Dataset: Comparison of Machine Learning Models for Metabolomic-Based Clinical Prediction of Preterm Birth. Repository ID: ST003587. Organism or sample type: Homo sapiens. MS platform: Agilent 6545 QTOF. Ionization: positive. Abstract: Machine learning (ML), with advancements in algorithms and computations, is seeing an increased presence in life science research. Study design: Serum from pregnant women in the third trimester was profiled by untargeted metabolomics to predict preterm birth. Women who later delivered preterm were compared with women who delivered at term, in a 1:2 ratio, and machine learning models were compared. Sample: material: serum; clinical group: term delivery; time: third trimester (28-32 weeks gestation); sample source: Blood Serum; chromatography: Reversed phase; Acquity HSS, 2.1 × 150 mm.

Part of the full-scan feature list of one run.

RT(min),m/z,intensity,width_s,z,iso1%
1.27,323.194,6.3e2,3,-,-
1.27,176.127,6.1e2,4,-,-
1.27,250.127,5.9e2,3,-,-
1.27,282.094,5.8e2,4,-,-
1.28,124.086,4.0e3,4,-,-
1.28,138.091,2.4e3,5,-,-
1.28,100.075,2.2e3,3,-,-
1.28,234.133,2.1e3,4,1,18
1.28,213.122,1.8e3,4,-,-
1.28,198.112,1.7e3,4,-,-
1.28,153.040,1.7e3,5,-,-
1.28,110.059,1.7e3,5,-,-
1.28,200.100,1.6e3,1,-,-
1.28,110.070,1.6e3,5,-,-
1.28,248.112,1.5e3,4,-,-
1.28,214.107,1.5e3,4,-,-
1.28,172.040,1.2e3,6,-,-
1.28,172.133,1.2e3,4,-,-
1.28,236.998,1.2e3,5,-,-
1.28,160.106,1.1e3,4,-,-
1.28,212.089,1.1e3,6,-,-
1.28,158.091,9.9e2,3,-,-
1.28,310.147,8.8e2,4,-,-
1.28,267.169,8.6e2,3,-,-
1.28,157.097,8.6e2,3,-,-
1.28,288.144,8.2e2,3,-,-
1.28,328.221,7.1e2,4,-,-
1.28,217.120,6.5e2,3,-,-
1.28,309.143,6.3e2,2,-,-
1.28,251.042,6.2e2,6,-,-
1.28,215.174,1.9e3,4,-,-
1.28,156.102,1.4e3,4,-,-
1.28,230.138,1.4e3,4,-,-
1.28,206.138,1.3e3,3,-,-
1.28,226.107,1.2e3,4,-,-
1.28,273.093,7.5e2,7,-,-
1.28,243.140,6.4e2,2,-,-
1.28,230.110,6.2e2,4,-,-
1.28,162.076,6.1e2,4,-,-
1.28,126.025,6.0e2,8,-,-
1.29,180.101,4.5e3,4,1,12
1.29,226.044,1.0e3,6,1,27
1.29,125.072,7.9e2,6,-,-
1.29,258.131,7.8e2,4,-,-
1.29,198.148,7.1e2,4,-,-
1.29,191.110,6.1e2,4,-,-
1.29,89.070,3.9e3,5,-,-
1.29,210.111,1.4e3,6,-,-
1.29,222.081,5.6e2,6,-,-
1.30,316.135,3.4e3,5,1,14
1.30,214.068,3.4e3,8,-,-
1.30,111.053,1.1e3,5,-,-
1.30,170.012,8.3e2,6,-,-
1.30,162.017,7.1e2,7,-,-
1.30,168.063,4.4e3,6,-,-
1.30,261.093,1.1e3,8,-,-
1.30,254.099,9.4e2,7,-,-
1.30,176.549,6.3e2,7,-,-
1.31,234.999,9.3e2,5,-,-
1.32,244.993,3.1e3,13,-,-
1.32,193.973,8.6e2,7,-,-
1.32,357.006,7.3e2,5,-,-
1.32,176.030,7.1e2,9,-,-
1.32,175.108,3.1e3,6,-,-
1.32,337.040,2.2e3,13,-,-
1.32,138.052,2.0e3,9,-,-
1.33,159.027,3.3e3,8,-,-
1.33,159.062,2.9e3,6,-,-
1.34,156.138,4.0e3,9,-,-
1.34,245.099,1.7e3,7,-,-
1.37,229.067,2.0e3,22,-,-
1.38,154.084,2.1e3,8,-,-
1.38,376.087,9.0e2,7,-,-
1.39,200.089,1.3e3,11,-,-
1.39,115.075,9.1e2,8,-,-
1.39,262.095,8.1e2,8,-,-
1.40,134.107,2.8e3,7,-,-
1.40,69.069,7.5e2,7,-,-
1.41,176.066,1.8e3,7,-,-
1.42,269.053,1.8e3,11,-,-
1.43,259.024,8.1e2,13,-,-
1.45,112.530,1.1e3,14,-,-
1.46,94.504,7.4e2,11,-,-
1.46,137.019,7.4e2,10,-,-
1.47,133.033,3.5e3,5,-,-
1.47,199.057,2.9e3,10,1,10
1.47,117.054,1.1e3,4,-,-
1.48,201.073,1.1e3,6,-,-
1.48,163.015,5.7e2,6,-,-
1.48,157.083,4.5e3,10,1,9
1.48,86.517,1.4e3,10,-,-
1.48,241.068,5.7e2,8,-,-
1.49,89.507,2.7e3,8,-,-
1.49,146.117,1.3e3,5,-,-
1.49,188.000,9.6e2,10,-,-
1.49,90.091,6.0e2,14,-,-
1.49,113.963,2.4e3,15,-,-
1.49,219.017,7.8e2,5,-,-
1.49,191.971,7.1e2,8,-,-
1.49,143.118,6.0e2,6,-,-
1.50,172.059,1.3e3,5,-,-
1.50,224.127,1.2e3,5,-,-
1.50,162.997,6.6e2,5,-,-
1.51,68.993,1.8e3,11,-,-
1.51,228.084,1.6e3,7,-,-
1.51,249.028,1.2e3,4,-,-
1.51,154.047,4.0e3,16,-,-
1.51,122.964,5.9e2,12,-,-
1.52,215.088,2.2e3,5,-,-
1.52,243.083,2.1e3,16,-,-
1.53,327.190,1.4e3,5,-,-
1.53,258.133,9.9e2,14,-,-
1.53,213.123,7.5e2,7,-,-
1.54,338.117,7.2e2,7,-,-
1.54,176.029,6.9e2,4,-,-
1.55,250.104,1.8e3,5,-,-
1.55,137.045,1.9e3,8,-,-
1.55,282.190,1.1e3,7,-,-
1.55,269.185,1.0e3,5,-,-
1.55,196.096,7.0e2,8,-,-
1.56,277.146,1.9e3,11,-,-
1.56,230.138,7.9e2,13,-,-
1.56,432.236,1.8e3,4,1,20
1.56,232.026,8.4e2,8,-,-
1.57,301.142,1.2e3,5,-,-
1.57,454.218,7.8e2,5,-,-
1.58,285.177,2.9e3,4,1,15
1.58,262.095,1.8e3,8,-,-
1.58,280.091,1.6e3,9,-,-
1.58,216.054,1.8e3,7,-,-
1.58,393.189,1.7e3,5,-,-
1.58,365.140,7.5e2,10,-,-
1.58,329.141,6.6e2,6,-,-
1.58,317.116,6.3e2,5,-,-
1.59,109.076,1.6e3,6,-,-
1.59,308.100,5.9e2,8,-,-
1.60,217.154,8.8e2,5,-,-
1.60,128.070,3.1e3,5,-,-
1.60,163.047,7.8e2,10,-,-
1.60,354.142,6.2e2,9,-,-
1.61,312.116,1.2e3,11,-,-
1.62,254.110,1.4e3,6,-,-
1.62,108.042,3.4e3,8,-,-
1.62,311.131,9.5e2,7,-,-
1.64,98.060,9.2e2,6,-,-
1.64,261.093,2.0e3,8,-,-
1.64,136.039,7.4e2,4,-,-
1.65,232.129,3.0e3,7,1,11
1.65,260.112,2.0e3,6,-,-
1.65,234.133,1.7e3,10,-,-
1.65,252.089,8.2e2,8,-,-
1.66,155.118,9.4e2,4,-,-
1.67,289.150,4.1e3,6,1,12
1.67,212.089,2.8e3,6,-,-
1.67,124.075,8.4e2,8,-,-
1.67,231.083,2.0e3,12,-,-
1.67,138.053,1.7e3,6,-,-
1.68,186.055,6.9e2,5,-,-
1.69,189.073,1.2e3,12,-,-
1.69,251.135,8.4e2,6,-,-
1.69,241.067,8.2e2,11,-,-
1.69,251.020,7.2e2,5,-,-
1.69,103.022,6.6e2,19,-,-
1.70,66.004,1.3e3,48,-,-
1.70,94.504,5.9e2,35,-,-
1.71,150.052,1.9e3,7,-,-
1.72,152.069,2.1e3,7,-,-
1.72,225.123,1.6e3,7,-,-
1.72,88.076,1.5e3,5,-,-
1.72,218.138,6.3e2,6,-,-
1.73,171.062,2.6e3,6,-,-
1.73,245.099,1.7e3,8,-,-
1.73,86.517,1.4e3,50,-,-
1.73,247.104,9.5e2,6,-,-
1.73,166.084,9.3e2,10,-,-
1.73,144.065,7.2e2,6,-,-
1.73,188.000,7.0e2,18,-,-
1.74,226.143,6.6e2,9,-,-
1.74,146.117,2.2e3,5,-,-
1.74,203.088,1.1e3,7,-,-
1.75,200.127,1.4e3,5,-,-
1.75,165.063,7.3e2,6,-,-
1.75,185.078,1.8e3,6,-,-
1.75,240.083,8.1e2,9,-,-
1.75,96.044,5.8e2,5,-,-
1.76,213.073,3.6e3,7,1,15
1.76,115.036,2.0e3,18,-,-
1.76,162.036,1.2e3,6,-,-
1.76,166.047,7.5e2,8,-,-
1.77,237.034,1.3e3,5,-,-
1.78,238.104,1.2e3,8,-,-
1.79,113.963,3.4e3,53,-,-
1.79,327.095,1.1e3,8,-,-
1.79,219.053,1.0e3,5,-,-
1.79,179.079,5.8e2,10,-,-
1.80,361.076,2.0e3,6,1,15
1.80,112.530,1.0e3,15,-,-
1.80,112.990,9.8e2,19,-,-
1.80,132.043,8.6e2,5,-,-
1.80,277.094,6.4e2,5,-,-
1.80,250.012,6.3e2,7,-,-
1.80,288.075,5.8e2,5,-,-
1.80,395.058,2.3e3,5,-,-
1.80,275.047,2.3e3,5,-,-
1.80,133.051,2.0e3,6,-,-
1.80,184.027,1.8e3,5,-,-
1.80,166.017,1.8e3,5,-,-
1.80,193.997,1.8e3,34,-,-
1.80,97.991,1.5e3,6,-,-
1.80,109.023,1.4e3,7,-,-
1.80,69.033,1.1e3,6,-,-
1.80,217.038,1.1e3,5,-,-
1.80,101.950,1.0e3,5,-,-
1.80,181.989,9.0e2,7,-,-
1.80,56.964,8.8e2,6,-,-
1.80,339.096,8.4e2,6,-,-
1.80,107.541,6.1e2,7,-,-
1.80,210.989,6.0e2,8,-,-
1.80,411.030,6.0e2,4,-,-
1.80,521.087,5.7e2,3,-,-
1.81,131.001,3.7e3,8,-,-
1.81,247.048,2.7e3,5,-,-
1.81,269.030,2.6e3,4,-,-
1.81,72.937,1.5e3,55,-,-
1.81,293.053,1.1e3,5,-,-
1.81,303.035,8.1e2,11,-,-
1.81,351.094,6.5e2,4,-,-
1.81,253.066,6.4e2,5,-,-
1.81,115.075,1.2e3,6,-,-
1.81,190.045,1.1e3,8,-,-
1.81,164.920,9.5e2,8,-,-
1.81,281.053,8.3e2,6,-,-
1.81,143.001,7.1e2,6,-,-
1.81,184.058,6.8e2,20,-,-
1.81,262.013,6.8e2,4,-,-
1.82,320.025,7.0e2,7,-,-
1.82,190.107,1.3e3,9,-,-
1.82,204.142,6.8e2,6,-,-
1.82,69.515,6.1e2,7,-,-
1.83,216.123,1.9e3,9,-,-
1.83,236.050,6.7e2,10,-,-
1.85,293.090,2.2e3,5,1,15
1.85,89.059,6.0e2,6,-,-
1.86,299.106,8.8e2,5,-,-
1.86,95.025,4.5e3,7,-,-
1.86,201.073,2.2e3,14,-,-
1.87,168.122,1.1e3,7,-,-
1.87,252.038,9.7e2,6,-,-
1.87,189.051,9.7e2,7,-,-
1.88,151.096,4.6e3,6,-,-
1.88,103.086,1.2e3,6,-,-
1.88,141.049,1.1e3,6,-,-
1.90,87.010,6.1e2,6,-,-
1.90,297.090,9.4e2,5,-,-
1.91,133.033,2.0e3,6,-,-
1.91,284.111,1.8e3,14,-,-
1.91,125.068,8.9e2,7,-,-
1.91,143.068,4.6e3,7,-,-
1.91,217.097,3.1e3,13,-,-
1.92,137.998,6.8e2,7,-,-
1.92,255.083,6.7e2,12,-,-
1.92,157.047,3.8e3,6,-,-
1.93,116.016,2.1e3,6,-,-
1.93,219.017,9.5e2,8,-,-
1.93,107.523,7.9e2,6,-,-
1.93,187.057,3.6e3,6,1,8
1.93,259.078,1.5e3,11,-,-
1.94,235.034,2.1e3,4,-,-
1.95,210.073,1.5e3,7,-,-
1.95,90.091,9.3e2,12,-,-
1.95,149.037,6.3e2,7,-,-
1.96,171.020,3.5e3,6,-,-
1.96,223.105,2.3e3,7,-,-
1.96,293.146,1.8e3,6,-,-
1.96,275.109,1.3e3,8,-,-
1.96,138.052,7.7e2,6,-,-
1.97,359.067,7.7e2,6,-,-
1.97,196.094,6.8e2,6,-,-
1.98,100.075,1.4e3,9,-,-
1.98,232.118,8.5e2,13,-,-
1.98,315.041,5.7e2,5,-,-
1.99,141.071,1.2e3,9,-,-
1.99,231.017,8.6e2,8,-,-
1.99,181.058,2.0e3,6,-,-
1.99,166.039,1.4e3,5,-,-
2.00,184.094,9.1e2,11,-,-
2.00,93.010,7.3e2,7,-,-
2.01,231.083,4.2e3,8,-,-
2.01,113.523,2.1e3,8,-,-
2.01,277.059,1.3e3,9,-,-
2.01,159.076,9.4e2,7,-,-
2.02,139.033,3.6e3,8,-,-
2.02,158.117,6.9e2,6,-,-
2.02,226.105,6.1e2,7,-,-
2.02,256.115,5.8e2,17,-,-
2.02,167.056,1.4e3,7,-,-
2.02,167.002,1.1e3,7,-,-
2.02,343.171,1.0e3,7,-,-
2.02,88.932,8.4e2,57,-,-
2.02,225.073,8.4e2,8,-,-
2.03,200.127,6.5e2,7,-,-
2.03,250.128,6.3e2,11,-,-
2.03,182.079,1.1e3,10,-,-
2.03,223.082,8.7e2,8,-,-
2.05,212.089,4.5e3,7,1,12
2.05,247.072,7.8e2,9,-,-
2.06,228.573,9.9e2,6,-,-
2.07,183.062,7.8e2,11,-,-
2.07,262.127,3.7e3,11,-,-
2.09,246.133,2.1e3,12,1,14
2.09,253.117,8.8e2,7,-,-
2.09,195.063,6.8e2,6,-,-
2.09,88.076,1.4e3,7,-,-
2.09,188.128,1.0e3,10,-,-
2.10,239.077,1.2e3,7,-,-
2.12,147.076,7.5e2,6,-,-
2.13,144.047,1.5e3,4,-,-
2.14,199.057,3.8e3,9,1,7
2.16,272.134,1.1e3,6,-,-
2.16,158.027,6.2e2,6,-,-
2.17,294.153,3.6e3,5,1,13
2.17,128.951,1.1e3,47,-,-
2.17,122.096,1.1e3,10,-,-
2.17,156.026,9.4e2,5,-,-
2.17,156.063,1.1e3,7,-,-
2.17,182.985,1.1e3,59,-,-
2.19,289.124,8.3e2,10,-,-
2.20,184.058,8.3e2,7,-,-
2.20,248.112,1.3e3,11,-,-
2.20,277.081,5.8e2,3,-,-
2.21,163.033,6.2e2,6,-,-
2.22,191.078,6.6e2,9,-,-
2.22,215.088,1.2e3,16,-,-
2.23,101.059,1.3e3,7,-,-
2.23,210.073,8.6e2,7,-,-
2.23,145.035,6.4e2,34,-,-
2.23,124.075,5.8e2,8,-,-
2.23,166.047,8.9e2,15,-,-
2.23,227.052,8.0e2,6,-,-
2.24,212.000,8.0e2,6,-,-
2.24,240.083,5.9e2,11,-,-
2.24,155.001,3.9e3,7,-,-
2.24,124.028,3.4e3,7,-,-
2.24,247.048,2.8e3,7,-,-
2.24,277.065,1.4e3,5,-,-
2.24,260.148,6.7e2,13,-,-
2.25,299.047,1.2e3,5,-,-
2.26,98.518,1.5e3,7,-,-
2.26,136.028,7.4e2,5,-,-
2.27,99.044,2.9e3,8,-,-
2.27,139.036,3.4e3,10,-,-
2.28,167.056,1.1e3,7,-,-
2.29,157.046,3.5e3,7,-,-
2.30,61.007,7.8e2,29,-,-
2.30,193.045,7.9e2,6,-,-
2.31,183.062,1.1e3,9,-,-
2.31,166.030,7.3e2,6,-,-
2.32,204.123,3.2e3,8,-,-
2.32,158.117,7.5e2,6,-,-
2.33,113.059,6.9e2,7,-,-
2.33,90.008,5.6e2,55,-,-
2.34,247.128,1.3e3,7,-,-
2.34,69.994,5.9e2,50,-,-
2.35,89.507,4.0e3,55,-,-
2.36,141.958,3.6e3,91,-,-
2.36,203.088,1.3e3,13,-,-
2.37,156.063,2.8e3,7,-,-
2.37,152.069,1.8e3,11,-,-
2.38,149.020,1.2e3,8,-,-
2.40,155.068,7.5e2,11,-,-
2.41,169.047,2.0e3,14,-,-
2.41,125.986,3.6e3,168,-,-
2.43,97.969,7.5e2,73,-,-
2.45,102.091,8.4e2,6,-,-
2.46,111.091,4.4e3,5,-,-
2.46,245.099,4.3e3,11,1,11
2.47,217.097,1.3e3,10,-,-
2.47,279.100,1.1e3,8,-,-
2.48,228.969,6.1e2,28,-,-
2.49,188.127,1.2e3,15,-,-
2.49,141.052,7.1e2,5,-,-
2.49,192.065,6.9e2,8,-,-
2.49,163.034,3.5e3,5,-,-
2.49,239.138,6.8e2,10,-,-
2.50,136.075,7.5e2,6,-,-
2.50,209.092,3.3e3,7,1,13
2.50,158.087,7.4e2,8,-,-
2.50,203.022,6.9e2,6,-,-
2.51,202.143,4.1e3,8,-,-
2.51,168.063,2.7e3,8,-,-
2.51,215.052,2.2e3,10,-,-
2.51,260.148,1.7e3,15,-,-
2.53,187.094,1.7e3,8,-,-
2.53,275.109,1.1e3,20,-,-
2.53,224.125,9.9e2,8,-,-
2.53,334.172,9.3e2,8,-,-
2.53,223.082,6.1e2,10,-,-
2.53,123.060,6.2e2,7,-,-
2.55,216.123,9.1e2,7,-,-
2.56,256.115,1.1e3,12,-,-
